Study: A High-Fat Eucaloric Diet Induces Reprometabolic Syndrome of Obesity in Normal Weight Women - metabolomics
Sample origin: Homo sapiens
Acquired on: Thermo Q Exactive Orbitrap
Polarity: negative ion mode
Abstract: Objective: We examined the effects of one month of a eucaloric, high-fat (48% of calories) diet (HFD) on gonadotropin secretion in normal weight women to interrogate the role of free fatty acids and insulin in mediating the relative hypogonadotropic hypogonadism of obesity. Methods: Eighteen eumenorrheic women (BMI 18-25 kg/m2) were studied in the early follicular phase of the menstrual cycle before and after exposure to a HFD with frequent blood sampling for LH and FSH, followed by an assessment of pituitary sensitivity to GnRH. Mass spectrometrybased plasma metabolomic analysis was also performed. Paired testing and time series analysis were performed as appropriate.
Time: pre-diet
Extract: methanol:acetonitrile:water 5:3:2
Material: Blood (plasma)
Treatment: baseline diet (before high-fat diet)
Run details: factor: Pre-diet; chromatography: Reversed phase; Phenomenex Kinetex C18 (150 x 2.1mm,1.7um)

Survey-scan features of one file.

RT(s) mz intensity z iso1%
272 145.086 1.1e4 - -
272 247.886 9.7e3 - -
272 218.068 9.1e3 - -
272 118.926 1.8e5 - -
272 270.860 1.8e4 - -
272 116.961 1.5e4 - -
272 172.965 1.5e4 - -
272 77.968 1.5e4 - -
272 128.009 1.4e4 - -
272 200.067 1.4e4 - -
272 100.022 1.4e4 - -
272 151.025 1.4e4 - -
272 92.973 1.3e4 - -
272 203.067 1.3e4 - -
272 124.998 1.2e4 - -
272 198.905 1.2e4 - -
272 131.016 1.2e4 - -
272 269.861 1.6e4 - -
274 155.008 9.4e3 - -
275 149.054 9.7e3 - -
276 199.919 1.3e4 - -
276 137.023 1.0e4 - -
276 370.869 9.5e3 - -
276 173.081 1.2e4 - -
276 174.066 9.9e3 - -
277 99.990 1.7e4 - -
277 184.036 1.2e4 - -
277 129.018 1.1e4 - -
277 88.039 1.0e4 - -
277 135.038 9.6e3 - -
277 118.926 1.4e5 - -
277 258.922 1.0e4 - -
278 172.965 1.6e4 - -
278 219.963 1.3e4 - -
278 200.067 1.3e4 - -
278 192.041 1.2e4 - -
278 189.041 1.1e4 - -
278 256.919 1.1e4 - -
278 190.928 1.0e4 - -
278 183.077 9.5e3 - -
278 214.948 1.1e4 - -
279 112.022 9.2e3 - -
280 215.914 1.1e4 - -
280 207.105 1.1e4 - -
280 155.056 9.5e3 - -
280 172.964 1.4e4 - -
281 203.067 9.9e3 - -
282 115.002 2.0e4 - -
282 172.964 1.2e4 - -
282 118.003 9.0e3 - -
282 171.019 8.9e3 - -
282 160.061 8.9e3 - -
282 142.040 8.8e3 - -
282 118.926 1.4e5 - -
282 156.029 9.7e3 - -
283 289.897 1.0e4 - -
283 270.926 9.2e3 - -
284 150.946 1.5e4 - -
284 207.052 1.0e4 - -
285 116.923 3.7e4 - -
285 116.961 1.5e4 - -
285 146.071 1.2e4 - -
285 111.044 1.1e4 - -
285 125.023 1.0e4 - -
285 256.959 1.0e4 - -
285 235.953 1.0e4 - -
285 202.073 9.7e3 - -
285 137.071 9.7e3 - -
285 270.943 9.1e3 - -
286 172.965 1.6e4 - -
286 112.022 1.3e4 - -
286 138.038 1.1e4 - -
286 147.040 1.1e4 - -
286 145.086 1.1e4 - -
287 200.952 1.2e4 - -
287 86.006 1.1e4 - -
287 183.052 1.1e4 - -
287 199.170 1.1e4 - -
287 165.077 1.0e4 - -
287 196.936 1.0e4 - -
287 128.009 9.6e3 - -
287 118.926 1.3e5 - -
287 83.026 1.9e4 - -
287 127.977 1.0e4 - -
287 214.948 9.5e3 - -
287 154.935 8.9e3 - -
288 208.072 1.3e4 - -
288 207.105 1.2e4 - -
288 214.939 1.1e4 - -
291 233.978 9.6e3 - -
291 115.002 1.6e4 - -
291 158.045 9.6e3 - -
291 75.018 9.1e3 - -
292 124.003 1.3e4 - -
292 218.950 9.4e3 - -
292 192.928 9.0e3 - -
293 274.897 1.3e4 - -
293 172.965 1.3e4 - -
293 221.068 1.0e4 - -
293 122.966 1.0e4 - -
293 129.018 9.6e3 - -
293 151.025 9.8e3 - -
294 116.924 3.2e4 - -
294 129.066 1.0e4 - -
294 128.070 9.2e3 - -
295 172.965 1.3e4 - -
295 234.932 1.0e4 - -
295 180.972 9.0e3 - -
295 80.000 1.2e4 - -
295 128.979 1.1e4 - -
296 137.966 9.8e3 - -
298 277.996 1.2e4 - -
298 155.008 9.7e3 - -
299 135.066 1.1e4 - -
